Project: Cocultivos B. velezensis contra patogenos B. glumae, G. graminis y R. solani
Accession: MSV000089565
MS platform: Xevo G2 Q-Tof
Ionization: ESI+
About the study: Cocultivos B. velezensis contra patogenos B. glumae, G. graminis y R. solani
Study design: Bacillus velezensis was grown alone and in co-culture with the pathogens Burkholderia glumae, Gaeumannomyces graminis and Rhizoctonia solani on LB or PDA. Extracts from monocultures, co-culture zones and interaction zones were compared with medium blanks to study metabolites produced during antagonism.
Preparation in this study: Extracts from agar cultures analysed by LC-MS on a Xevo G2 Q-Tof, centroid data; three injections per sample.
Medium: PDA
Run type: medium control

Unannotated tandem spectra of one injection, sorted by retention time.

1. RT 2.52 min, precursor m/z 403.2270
* 91.0569 10
* 93.0729 8
* 105.0731 13
* 115.0570 51
* 116.0606 3
* 117.0727 100
* 118.0782 8
* 121.0672 6
* 129.0730 4
* 145.0688 11
* 173.0637 30
* 174.0937 4
* 186.0935 9
* 230.0878 4
* 240.1439 3
* 244.1370 6
* 258.1518 3
* 373.0956 3

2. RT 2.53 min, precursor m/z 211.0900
* 72.0452 3
* 89.9122 5
* 115.0573 54
* 116.0549 4
* 116.0651 4
* 139.0551 9
* 140.0520 31
* 141.0565 7
* 141.0732 4
* 142.0658 10
* 143.0840 4
* 166.0665 6
* 167.0658 8
* 168.0706 13
* 169.0805 100
* 170.0780 6
* 192.0738 20
* 193.0813 39

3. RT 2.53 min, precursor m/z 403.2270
* 91.0572 12
* 93.0725 3
* 105.0730 11
* 115.0568 33
* 116.0580 4
* 117.0724 100
* 118.0765 5
* 121.0682 6
* 129.0692 3
* 145.0680 9
* 158.1010 3
* 173.0628 27
* 174.0665 3
* 174.0948 4
* 186.0943 6
* 240.1423 5
* 244.1359 6
* 373.0934 14

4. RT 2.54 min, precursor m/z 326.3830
* 100.0786 2
* 149.9365 3
* 165.0910 3
* 184.2045 4
* 186.2260 32
* 187.2289 3
* 192.8792 3
* 198.9462 2
* 207.8770 3
* 209.8771 100
* 210.8772 7
* 211.8711 4
* 227.8896 31
* 228.8876 2
* 232.7827 2
* 245.9008 6
* 268.9132 2
* 326.3834 43

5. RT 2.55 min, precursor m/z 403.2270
* 91.0571 7
* 93.0743 4
* 105.0720 7
* 115.0565 35
* 116.0595 5
* 117.0729 100
* 118.0771 4
* 129.0753 3
* 145.0685 8
* 173.0629 31
* 174.0935 7
* 186.0936 9
* 202.0880 5
* 230.0844 4
* 329.0719 3
* 330.0815 5
* 373.0973 28
* 374.0977 5

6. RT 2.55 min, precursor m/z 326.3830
* 85.0994 2
* 116.0537 2
* 121.9149 3
* 131.0685 2
* 149.9477 2
* 186.2258 38
* 187.2258 6
* 207.8800 3
* 209.8775 100
* 210.8759 4
* 211.8787 6
* 225.8966 4
* 227.8880 31
* 228.8911 3
* 229.8773 4
* 245.8975 8
* 272.1045 2
* 326.3813 65

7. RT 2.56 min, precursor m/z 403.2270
* 91.0574 9
* 105.0729 5
* 115.0571 36
* 116.0601 4
* 117.0727 100
* 118.0763 8
* 145.0684 7
* 173.0626 24
* 174.0937 6
* 183.0311 6
* 186.0966 10
* 202.0856 4
* 240.1406 6
* 301.0772 5
* 327.0886 4
* 330.0771 7
* 373.0962 43
* 374.1071 6

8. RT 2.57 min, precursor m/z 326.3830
* 115.0561 1
* 149.9462 1
* 151.9493 2
* 181.9952 1
* 184.2128 2
* 186.2246 12
* 187.2226 2
* 192.8718 4
* 207.8858 2
* 209.8770 100
* 210.8757 6
* 211.8741 4
* 227.8867 29
* 228.8861 2
* 229.1383 2
* 229.8839 2
* 245.8972 5
* 326.3834 25

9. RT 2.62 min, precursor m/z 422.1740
* 180.0811 5
* 205.0805 13
* 206.0870 23
* 207.0926 8
* 208.0839 2
* 217.0809 1
* 231.0892 2
* 232.0787 1
* 233.0754 1
* 234.0855 1
* 235.0927 6
* 260.0855 1
* 263.0852 100
* 264.0898 14
* 265.0892 1
* 281.1003 5
* 291.0800 2
* 347.8119 1

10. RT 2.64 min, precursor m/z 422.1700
* 120.0870 5
* 145.1081 5
* 167.0756 6
* 181.0872 5
* 205.0852 7
* 206.0875 27
* 207.0941 15
* 208.0837 5
* 217.0725 5
* 221.0789 5
* 232.1012 5
* 235.0886 8
* 247.0709 4
* 252.0864 5
* 263.0865 100
* 264.0865 24
* 281.0771 4
* 281.0965 8

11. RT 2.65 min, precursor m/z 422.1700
* 126.0945 7
* 167.0683 5
* 180.0846 8
* 182.0990 5
* 191.0714 6
* 205.0798 5
* 206.0882 25
* 207.0873 8
* 207.0998 13
* 217.0752 9
* 234.0873 10
* 235.0916 7
* 246.0862 7
* 247.0592 11
* 263.0859 100
* 264.0781 6
* 325.1681 6
* 347.8191 6

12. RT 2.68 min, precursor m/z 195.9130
* 72.9401 8
* 78.0478 36
* 78.9878 19
* 83.0681 13
* 93.0370 6
* 93.0700 9
* 106.9463 37
* 113.9543 13
* 115.0608 6
* 120.9542 10
* 122.9508 6
* 126.0577 7
* 138.9547 100
* 139.9593 6
* 156.9664 11
* 157.1044 7
* 178.0759 7
* 179.9289 6

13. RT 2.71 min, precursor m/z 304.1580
* 91.0574 14
* 115.0564 91
* 116.0601 7
* 117.0729 100
* 118.0760 7
* 127.0588 1
* 129.0707 3
* 145.0666 2
* 156.0835 1
* 173.0634 6
* 184.0828 1
* 207.8692 1

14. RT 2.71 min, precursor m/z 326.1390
* 88.0190 3
* 117.0564 3
* 132.0885 2
* 180.0827 3
* 186.2230 2
* 189.0428 1
* 202.0272 1
* 207.8851 6
* 209.8772 100
* 210.8769 12
* 211.8741 4
* 226.9334 2
* 227.8845 38
* 228.8891 6
* 245.8961 7
* 246.8908 2
* 254.0732 1
* 268.9152 3

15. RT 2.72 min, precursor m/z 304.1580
* 91.0568 20
* 92.0593 1
* 103.0552 1
* 115.0570 76
* 116.0595 14
* 117.0725 100
* 118.0743 8
* 127.0550 2
* 129.0739 4
* 143.0710 2
* 144.0837 3
* 145.0679 3
* 146.0724 1
* 173.0629 8
* 186.0913 2
* 207.8807 2

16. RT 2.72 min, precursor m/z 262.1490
* 144.0861 3
* 146.0629 5
* 146.0990 4
* 147.0690 3
* 172.0790 2
* 186.0951 14
* 187.1000 14
* 188.1078 5
* 202.1256 7
* 203.1322 15
* 205.0789 4
* 206.0824 2
* 232.0996 14
* 233.1013 2
* 246.1160 100
* 247.1215 32
* 248.1278 3
* 262.1475 34

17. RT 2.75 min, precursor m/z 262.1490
* 132.0818 2
* 145.0906 3
* 146.1008 4
* 172.0817 2
* 173.0856 3
* 186.0943 15
* 187.1021 14
* 188.1082 7
* 202.1253 4
* 203.1338 14
* 204.1364 2
* 206.0836 4
* 232.1012 13
* 233.1073 2
* 246.1160 100
* 247.1226 31
* 248.1255 3
* 262.1476 28

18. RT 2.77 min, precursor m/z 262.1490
* 145.0680 4
* 146.0641 3
* 146.0998 5
* 147.0726 3
* 172.0783 2
* 173.0849 3
* 186.0961 15
* 187.1017 15
* 188.1078 5
* 202.1248 4
* 203.1347 15
* 206.0862 6
* 232.1004 16
* 233.1042 2
* 246.1159 100
* 247.1227 33
* 248.1263 3
* 262.1479 32

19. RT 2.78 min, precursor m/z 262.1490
* 91.0570 2
* 145.0690 3
* 146.0673 3
* 146.0989 4
* 147.0721 2
* 173.0851 4
* 186.0962 9
* 187.1026 18
* 188.1057 3
* 203.1336 16
* 204.1355 2
* 205.0796 4
* 206.0832 3
* 232.1007 11
* 246.1163 100
* 247.1219 32
* 248.1291 4
* 262.1480 33

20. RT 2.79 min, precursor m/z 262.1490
* 119.0808 2
* 130.0698 3
* 131.0730 2
* 145.0916 4
* 146.0991 12
* 172.0808 5
* 173.0840 3
* 186.0947 14
* 187.1014 14
* 200.1165 3
* 202.1245 4
* 203.1325 18
* 206.0845 4
* 232.1005 11
* 233.0990 3
* 246.1158 100
* 247.1225 42
* 262.1476 38

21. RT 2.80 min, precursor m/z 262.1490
* 91.0574 10
* 103.0545 4
* 118.0668 4
* 143.0775 3
* 145.0676 8
* 146.0991 4
* 186.0935 24
* 187.1044 16
* 188.1093 6
* 202.1348 5
* 203.1325 26
* 205.0739 7
* 206.0991 5
* 232.0967 16
* 233.1075 4
* 246.1160 100
* 247.1212 58
* 248.1260 6

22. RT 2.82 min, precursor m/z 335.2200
* 91.0560 20
* 105.0374 2
* 113.9953 1
* 115.0570 68
* 116.0610 4
* 117.0231 3
* 117.0729 100
* 118.0730 9
* 145.0697 3
* 147.0581 1
* 173.0622 5
* 204.1199 1
* 209.8876 1
* 217.0929 12
* 217.1894 1
* 246.1314 3
* 258.8960 6
* 276.9024 5

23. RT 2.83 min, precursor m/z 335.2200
* 89.0463 2
* 91.0563 16
* 103.0577 4
* 115.0571 70
* 116.0593 4
* 117.0727 100
* 118.0723 4
* 145.0635 5
* 173.0651 2
* 217.0939 5
* 218.0959 1
* 230.1052 1
* 241.0876 1
* 246.1322 1
* 276.8918 1

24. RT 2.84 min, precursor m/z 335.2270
* 89.0425 1
* 91.0572 15
* 103.0569 3
* 115.0566 71
* 116.0610 5
* 117.0722 100
* 118.0766 3
* 144.0791 1
* 145.0687 3
* 168.0850 3
* 173.0625 3
* 217.0926 9
* 232.1148 2
* 246.1366 1
* 258.8844 1
* 258.8997 1
* 276.8964 2
* 276.9101 1

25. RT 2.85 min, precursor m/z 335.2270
* 91.0567 14
* 103.0564 2
* 115.0560 77
* 117.0719 100
* 117.1209 2
* 118.0727 5
* 128.0637 1
* 129.0728 1
* 145.0693 2
* 167.0746 1
* 173.0619 5
* 217.0926 8
* 218.0895 1
* 246.1344 2
* 258.0870 1
* 276.9001 5

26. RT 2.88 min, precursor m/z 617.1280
* 136.0645 100
* 137.0702 7
* 149.0258 13
* 171.0447 14
* 193.0405 9
* 193.0561 21
* 215.0346 7
* 237.0792 26
* 237.1024 12
* 280.1052 62
* 281.1079 7
* 341.0757 6
* 342.0686 9
* 363.1752 9
* 364.2256 10
* 385.0943 14
* 440.2902 7
* 506.2162 6

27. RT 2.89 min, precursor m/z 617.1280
* 136.0646 100
* 137.0676 12
* 149.0255 25
* 171.0492 12
* 193.0517 53
* 206.0629 21
* 215.0365 30
* 223.0807 38
* 237.0839 48
* 251.1407 10
* 280.1111 71
* 310.0947 41
* 342.1731 11
* 363.1673 18
* 409.1896 18
* 429.1242 13
* 506.2377 29
* 527.7187 16

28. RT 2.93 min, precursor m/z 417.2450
* 86.0966 3
* 91.0573 5
* 115.0574 37
* 116.0609 4
* 117.0723 100
* 118.0770 8
* 145.0686 8
* 156.0839 2
* 172.0781 3
* 173.0633 39
* 174.0660 4
* 174.0970 3
* 186.0962 7
* 202.0899 5
* 212.1443 4
* 240.1414 6
* 241.1408 3
* 258.1525 11

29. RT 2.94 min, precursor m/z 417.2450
* 86.0986 4
* 91.0567 4
* 92.0589 2
* 115.0571 33
* 116.0599 3
* 117.0728 100
* 118.0756 9
* 145.0673 7
* 149.0235 2
* 172.0784 4
* 173.0629 37
* 174.0683 3
* 174.0921 3
* 186.0959 6
* 202.0898 4
* 240.1411 5
* 258.1526 8
* 259.1598 2

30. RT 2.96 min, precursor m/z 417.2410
* 86.0982 6
* 91.0568 6
* 105.0723 2
* 115.0566 32
* 116.0602 3
* 117.0726 100
* 118.0753 9
* 145.0692 10
* 149.0265 6
* 172.0800 2
* 173.0628 34
* 174.0651 3
* 174.0935 2
* 186.0950 10
* 202.0896 5
* 227.9586 2
* 240.1424 7
* 258.1544 9

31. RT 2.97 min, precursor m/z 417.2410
* 86.0978 4
* 91.0560 5
* 115.0573 31
* 116.0623 4
* 117.0722 100
* 118.0766 7
* 145.0674 7
* 149.0263 10
* 156.0849 2
* 173.0623 40
* 174.0637 5
* 174.0947 6
* 186.0948 7
* 202.0879 4
* 212.1472 2
* 230.0870 3
* 240.1406 6
* 258.1530 12

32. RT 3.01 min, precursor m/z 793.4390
* 68.8946 1
* 169.0800 1
* 201.1177 1
* 216.1012 1
* 227.1381 1
* 239.1165 1
* 271.1536 1
* 325.0718 1
* 359.2097 1
* 461.2139 1
* 523.3317 1
* 596.3537 1
* 793.4384 100

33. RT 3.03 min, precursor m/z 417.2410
* 86.0999 2
* 91.0576 9
* 115.0564 37
* 116.0591 4
* 117.0725 100
* 118.0765 8
* 145.0682 9
* 149.0262 5
* 172.0767 3
* 173.0621 33
* 174.0662 4
* 174.0936 4
* 186.0947 12
* 202.0918 4
* 212.1466 2
* 230.0855 5
* 240.1390 6
* 258.1501 3

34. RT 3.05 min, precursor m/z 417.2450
* 86.1003 2
* 91.0570 6
* 115.0573 40
* 116.0565 2
* 117.0725 100
* 118.0759 8
* 145.0703 5
* 158.1004 3
* 173.0640 32
* 174.0674 4
* 174.0977 6
* 184.0798 2
* 186.0952 14
* 187.0967 2
* 202.0908 2
* 230.0838 5
* 240.1399 4
* 258.1532 5

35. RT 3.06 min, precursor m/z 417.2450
* 91.0567 5
* 115.0564 32
* 116.0628 5
* 117.0728 100
* 118.0775 8
* 119.0754 3
* 145.0677 11
* 156.0860 2
* 173.0622 29
* 174.0706 4
* 174.0942 8
* 175.0735 2
* 186.0956 13
* 202.0871 2
* 212.1444 2
* 230.0858 5
* 240.1440 5
* 258.1533 5

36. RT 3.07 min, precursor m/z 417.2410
* 86.0994 2
* 91.0578 6
* 115.0567 38
* 116.0601 5
* 117.0723 100
* 118.0763 11
* 129.0694 2
* 145.0680 14
* 156.0817 3
* 173.0634 33
* 174.0955 10
* 186.0956 17
* 187.0992 3
* 202.0905 5
* 212.1466 4
* 230.0885 9
* 240.1436 7
* 258.1544 4

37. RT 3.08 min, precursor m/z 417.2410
* 91.0579 6
* 115.0566 33
* 116.0603 3
* 117.0723 100
* 118.0739 6
* 129.0733 4
* 145.0668 9
* 156.0801 3
* 158.1007 3
* 173.0622 28
* 174.0654 3
* 174.0944 9
* 186.0931 18
* 202.0887 2
* 230.0858 4
* 240.1433 8
* 241.1503 3
* 258.1466 4

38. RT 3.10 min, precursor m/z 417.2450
* 86.1025 3
* 91.0577 5
* 115.0571 31
* 116.0617 3
* 117.0727 100
* 118.0771 9
* 129.0716 4
* 143.0764 2
* 145.0674 7
* 156.0784 2
* 173.0629 32
* 174.0958 9
* 186.0944 16
* 202.0907 3
* 230.0833 5
* 240.1409 8
* 242.1559 4
* 258.1508 3

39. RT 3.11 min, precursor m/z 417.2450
* 91.0546 10
* 103.0530 4
* 105.0734 5
* 115.0574 43
* 117.0734 100
* 118.0748 7
* 130.0780 4
* 145.0702 11
* 173.0637 33
* 174.0937 10
* 186.0954 13
* 187.0968 5
* 202.0879 8
* 206.1183 4
* 212.1483 4
* 230.0800 6
* 231.0928 4
* 240.1489 15

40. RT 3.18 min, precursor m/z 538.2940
* 196.0770 19
* 211.0737 6
* 241.0952 5
* 264.1361 7
* 265.1465 6
* 280.1361 12
* 294.1344 7
* 308.1665 9
* 326.1468 11
* 326.1660 7
* 367.1363 8
* 380.2112 13
* 407.1958 8
* 425.2110 100
* 439.2224 32
* 440.2272 7
* 486.2285 6
* 538.2888 24

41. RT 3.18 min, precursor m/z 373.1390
* 68.0193 10
* 81.0707 9
* 168.0083 10
* 183.0313 24
* 211.0247 14
* 228.0459 16
* 271.0618 12
* 272.0615 15
* 278.9031 17
* 297.0818 48
* 298.0856 11
* 299.0606 12
* 300.0654 16
* 300.0840 8
* 316.0943 9
* 325.0798 10
* 343.0848 100
* 344.0807 21

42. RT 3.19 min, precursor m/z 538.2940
* 196.0756 37
* 216.0149 17
* 250.1231 15
* 264.1378 19
* 266.1207 20
* 268.1336 20
* 281.1059 30
* 308.1304 13
* 312.1219 40
* 326.1470 60
* 327.1329 18
* 367.1254 17
* 416.9959 16
* 421.1376 25
* 425.2082 100
* 426.2084 16
* 485.7629 20
* 492.2840 18

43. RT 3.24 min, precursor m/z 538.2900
* 155.0880 12
* 164.1099 14
* 195.0621 10
* 196.0761 32
* 197.0756 16
* 198.0988 12
* 202.0938 22
* 280.1335 66
* 282.1523 12
* 326.1404 26
* 327.1695 15
* 374.0338 43
* 421.2130 11
* 425.2124 100
* 426.2138 18
* 439.2145 29
* 439.2481 14
* 458.8069 12

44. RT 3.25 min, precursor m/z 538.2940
* 129.0706 14
* 145.0681 12
* 173.0688 10
* 196.0790 13
* 266.1224 19
* 267.0895 11
* 280.1348 33
* 281.0985 11
* 282.1495 25
* 311.1717 38
* 326.1399 100
* 327.1430 15
* 425.2090 93
* 426.2094 20
* 439.2254 13
* 440.2401 21
* 442.2191 10
* 538.2884 15

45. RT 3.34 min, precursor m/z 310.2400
* 136.0642 2
* 140.0548 3
* 167.0634 6
* 185.0710 3
* 192.8703 4
* 198.9332 1
* 209.8771 100
* 209.9167 2
* 210.8776 21
* 210.9333 2
* 211.8741 7
* 216.8007 1
* 227.8882 17
* 228.8852 2
* 229.8868 1
* 245.8981 4
* 247.2061 1
* 250.9024 4

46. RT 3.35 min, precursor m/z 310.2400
* 136.0609 2
* 141.1288 1
* 167.0665 2
* 185.0813 2
* 192.8716 3
* 194.0948 1
* 198.9419 1
* 209.8768 100
* 210.8795 23
* 211.8713 10
* 227.8876 18
* 228.8939 3
* 229.8844 1
* 229.9070 1
* 245.8892 3
* 250.9071 3
* 268.9045 1
* 269.9088 1

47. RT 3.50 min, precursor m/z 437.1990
* 97.0119 7
* 98.0567 8
* 105.0705 7
* 110.0705 8
* 121.0666 14
* 128.0706 8
* 145.0943 7
* 158.0628 8
* 161.0918 14
* 182.1495 18
* 278.0179 14
* 281.2101 7
* 299.2016 7
* 300.2158 8
* 303.1158 28
* 314.9048 16
* 414.8470 7
* 437.1955 100

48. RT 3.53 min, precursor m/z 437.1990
* 103.0615 6
* 105.0733 6
* 120.0903 6
* 126.0918 7
* 132.1060 8
* 156.1360 25
* 195.1028 16
* 196.1055 6
* 201.0734 6
* 219.1357 12
* 252.1491 16
* 291.2570 8
* 299.2092 8
* 303.1125 8
* 304.1281 8
* 338.8702 8
* 396.8592 11
* 437.2021 100

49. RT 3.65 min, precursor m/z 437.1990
* 119.0884 4
* 130.0768 5
* 137.0220 5
* 137.0609 7
* 152.0735 4
* 169.0472 10
* 185.0644 9
* 195.0987 6
* 220.0900 4
* 220.1137 18
* 226.0871 7
* 236.1053 7
* 248.8229 5
* 277.1436 6
* 285.2906 4
* 303.1216 9
* 401.9716 10
* 437.1965 100

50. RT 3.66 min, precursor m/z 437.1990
* 120.0826 4
* 127.0446 7
* 136.9441 5
* 149.0310 4
* 164.9357 4
* 178.0898 8
* 180.1797 5
* 183.0719 4
* 203.1424 5
* 231.0986 4
* 232.0675 5
* 238.0821 7
* 259.2138 5
* 293.1488 4
* 303.1272 24
* 316.2173 6
* 397.8546 5
* 437.2010 100

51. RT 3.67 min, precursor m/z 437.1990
* 110.0647 5
* 119.0302 12
* 122.0642 4
* 130.0676 5
* 136.0621 5
* 137.0623 11
* 156.0823 5
* 161.0976 5
* 195.0995 9
* 210.0793 5
* 213.1104 26
* 241.2213 5
* 251.1897 5
* 278.2516 17
* 296.1567 4
* 303.1244 13
* 346.2708 5
* 437.1967 100

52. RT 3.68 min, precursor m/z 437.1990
* 70.0696 4
* 98.0621 5
* 127.0510 4
* 137.1167 4
* 144.0855 6
* 161.1014 4
* 167.0540 5
* 179.0839 4
* 215.0811 4
* 216.0797 4
* 219.0853 4
* 226.0915 4
* 254.8793 9
* 259.1059 4
* 278.0495 4
* 303.1310 24
* 335.2368 5
* 437.1963 100

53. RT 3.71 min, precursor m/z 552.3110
* 109.0680 3
* 196.0763 19
* 197.0587 4
* 264.1275 6
* 265.1493 5
* 280.1368 22
* 282.1490 4
* 306.1305 3
* 326.1428 30
* 327.1430 4
* 393.2132 3
* 421.2334 3
* 422.2252 5
* 439.2237 100
* 440.2308 30
* 442.2344 3
* 474.3482 3
* 552.3032 21

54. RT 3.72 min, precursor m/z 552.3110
* 185.0986 4
* 196.0752 8
* 198.0796 7
* 268.1639 4
* 280.1311 24
* 281.1411 10
* 282.1519 10
* 326.1391 27
* 327.1414 4
* 361.2385 3
* 362.1307 5
* 380.2397 4
* 385.1632 5
* 389.1783 8
* 393.2027 4
* 439.2218 100
* 440.2301 21
* 552.3044 19

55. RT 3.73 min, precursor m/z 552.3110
* 105.0667 5
* 154.0850 5
* 194.0606 5
* 195.0562 6
* 196.0756 27
* 242.1479 8
* 267.1717 7
* 280.1288 33
* 282.1522 8
* 307.1423 7
* 322.1642 5
* 322.1796 5
* 326.1382 28
* 327.1428 14
* 381.1582 7
* 439.2256 100
* 440.2277 14
* 534.2974 5

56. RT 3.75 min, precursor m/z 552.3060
* 115.0492 9
* 135.0845 12
* 156.0854 7
* 196.0779 25
* 196.0960 23
* 210.2370 6
* 248.0225 8
* 249.1407 7
* 254.1316 12
* 256.0958 12
* 280.1314 30
* 311.1342 7
* 326.1390 45
* 352.1483 17
* 395.2461 11
* 418.1677 11
* 439.2264 100
* 518.2609 13

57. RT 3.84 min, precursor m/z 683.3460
* 314.1211 14
* 319.1672 7
* 360.1216 6
* 390.2108 7
* 398.2055 5
* 427.2059 12
* 429.2128 5
* 455.2004 10
* 473.2112 18
* 474.2103 7
* 511.2826 5
* 525.2582 5
* 526.2713 6
* 552.2618 13
* 569.2774 6
* 570.2636 100
* 571.2680 28
* 683.3499 46

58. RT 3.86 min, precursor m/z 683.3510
* 138.0489 7
* 314.1182 13
* 316.1356 4
* 319.1707 7
* 341.1292 4
* 427.2005 11
* 429.2190 4
* 455.1983 8
* 473.2090 22
* 474.2143 6
* 511.2828 6
* 526.2744 5
* 552.2466 9
* 553.2640 5
* 570.2623 100
* 571.2623 30
* 572.2640 4
* 683.3452 57

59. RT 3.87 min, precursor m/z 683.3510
* 279.1340 4
* 306.1434 4
* 314.1096 16
* 319.1654 4
* 360.1211 5
* 420.2188 4
* 427.2016 15
* 455.2026 5
* 473.2101 30
* 474.2025 5
* 508.2606 4
* 511.2882 9
* 512.3115 7
* 526.2704 8
* 570.2637 100
* 571.2682 23
* 665.3439 4
* 683.3432 59

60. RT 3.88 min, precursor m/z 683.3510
* 251.1341 4
* 314.1122 7
* 316.1371 6
* 319.1603 7
* 398.2204 5
* 421.2217 11
* 427.2027 9
* 429.2350 5
* 455.1998 11
* 473.2028 21
* 474.2117 15
* 511.3052 4
* 552.2473 12
* 570.2651 100
* 571.2721 23
* 572.2598 5
* 590.2826 6
* 683.3501 25

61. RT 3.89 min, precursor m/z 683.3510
* 141.0230 8
* 212.0723 8
* 251.1407 10
* 306.1460 7
* 314.1155 11
* 341.1225 8
* 360.1212 8
* 383.2227 10
* 390.2000 8
* 427.2115 10
* 455.2002 17
* 569.2995 11
* 570.2656 100
* 571.2534 21
* 572.2744 14
* 639.3573 12
* 665.3518 15
* 683.3423 14

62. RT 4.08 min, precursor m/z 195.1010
* 60.9921 10
* 72.9368 10
* 83.0540 18
* 106.0688 20
* 107.0539 100
* 108.0522 10
* 120.9462 11
* 138.9520 83
* 141.0675 21
* 154.0608 10
* 156.9638 21

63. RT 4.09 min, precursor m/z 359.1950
* 67.0566 17
* 77.0397 30
* 79.0577 25
* 81.0737 21
* 91.0563 100
* 93.0719 52
* 95.0892 53
* 97.1052 15
* 105.0736 37
* 107.0901 37
* 108.0850 10
* 109.1028 33
* 117.0681 29
* 119.0879 30
* 125.0928 10
* 133.1008 16
* 143.0850 12
* 147.1212 10

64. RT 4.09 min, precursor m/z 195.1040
* 60.9765 7
* 104.9483 8
* 107.0536 7
* 108.0566 8
* 109.9593 20
* 113.9670 6
* 116.9813 16
* 120.9421 7
* 120.9573 12
* 121.0160 6
* 122.0609 6
* 127.0625 6
* 135.0444 6
* 136.0539 7
* 138.9563 100
* 139.9570 7
* 156.9625 22
* 156.9731 6

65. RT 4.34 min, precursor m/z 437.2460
* 95.0873 41
* 117.0566 38
* 120.0863 41
* 141.1145 59
* 209.0867 97
* 216.1486 36
* 237.0822 37
* 256.1734 44
* 264.1980 40
* 269.2588 38
* 278.1605 37
* 292.1612 37
* 324.1623 100
* 325.1632 89
* 338.1375 36
* 369.3431 44
* 397.2561 40
* 437.2509 51

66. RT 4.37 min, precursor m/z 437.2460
* 140.1505 7
* 143.0925 7
* 164.0687 11
* 177.9453 7
* 188.1087 31
* 189.1139 12
* 201.1145 7
* 205.9261 9
* 210.0793 11
* 222.1196 10
* 278.1546 7
* 280.1624 31
* 317.0863 14
* 324.1637 100
* 325.1081 9
* 325.1616 7
* 414.8561 8
* 437.2427 12

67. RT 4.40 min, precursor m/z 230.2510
* 95.0466 19
* 106.0380 4
* 108.0254 11
* 110.0713 4
* 120.0844 20
* 124.0505 5
* 128.0687 6
* 135.0704 4
* 140.0542 4
* 150.0484 4
* 150.0926 6
* 151.0405 100
* 151.0792 6
* 152.0475 7
* 153.0500 4
* 155.0706 4
* 161.0851 4
* 227.8896 5

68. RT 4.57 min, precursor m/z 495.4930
* 55.0628 1
* 100.0748 1
* 114.0900 1
* 146.1048 2
* 178.1690 2
* 193.0988 2
* 212.0754 2
* 212.2419 3
* 220.2186 1
* 222.1063 1
* 228.2351 1
* 266.2567 10
* 267.2479 7
* 281.2271 1
* 336.3239 1
* 373.1458 3
* 493.0835 3
* 495.4944 100

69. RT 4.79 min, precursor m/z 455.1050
* 109.1041 13
* 166.8956 20
* 173.0417 10
* 188.0705 17
* 200.8803 13
* 202.8824 9
* 215.0963 16
* 229.1052 17
* 231.1074 9
* 271.1510 100
* 272.1537 30
* 273.1492 54
* 317.1538 17
* 363.0709 11
* 409.1015 92
* 411.1042 46
* 412.0873 10
* 412.1087 11

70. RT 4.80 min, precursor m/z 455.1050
* 104.9669 9
* 145.0059 11
* 159.0244 22
* 166.8735 10
* 166.8904 16
* 175.0378 13
* 189.0511 9
* 200.8858 15
* 202.8760 18
* 215.0936 13
* 217.0870 17
* 229.1114 10
* 244.1225 9
* 271.1542 100
* 273.1469 31
* 273.1702 8
* 409.1106 14
* 410.1076 17

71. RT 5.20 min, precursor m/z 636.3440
* 81.0755 4
* 112.0787 13
* 155.0777 9
* 171.0975 7
* 184.0634 5
* 210.1451 4
* 218.0801 4
* 244.1254 5
* 350.0083 4
* 409.7745 6
* 425.2206 6
* 441.2075 5
* 441.4131 5
* 485.2301 5
* 530.7115 4
* 539.3222 5
* 569.3165 5
* 636.3476 100

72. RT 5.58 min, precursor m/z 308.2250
* 65.0457 1
* 94.0745 3
* 183.8632 1
* 192.8679 3
* 207.8752 2
* 207.8930 3
* 209.8780 100
* 210.8823 19
* 211.8786 5
* 226.8959 2
* 226.9221 2
* 227.8888 25
* 228.8999 2
* 247.9102 2
* 250.8991 2
* 264.1648 2
* 268.9187 3
* 285.7211 2

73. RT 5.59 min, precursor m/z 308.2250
* 79.0541 2
* 91.0578 2
* 183.0729 2
* 192.8751 7
* 194.8685 2
* 207.8741 3
* 209.8754 100
* 209.9683 2
* 210.8789 15
* 210.9503 3
* 211.8655 2
* 211.8831 3
* 227.8862 16
* 228.8964 3
* 230.8931 2
* 250.9037 4
* 251.8947 4
* 252.9226 2

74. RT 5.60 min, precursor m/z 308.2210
* 81.0728 4
* 86.0689 5
* 114.0544 2
* 192.8717 3
* 195.1363 3
* 207.0979 2
* 207.8851 8
* 209.8780 100
* 209.9162 2
* 210.8589 18
* 210.8783 20
* 210.8947 6
* 225.8959 6
* 227.8900 28
* 245.8985 5
* 246.9021 2
* 250.9055 15
* 268.9176 2
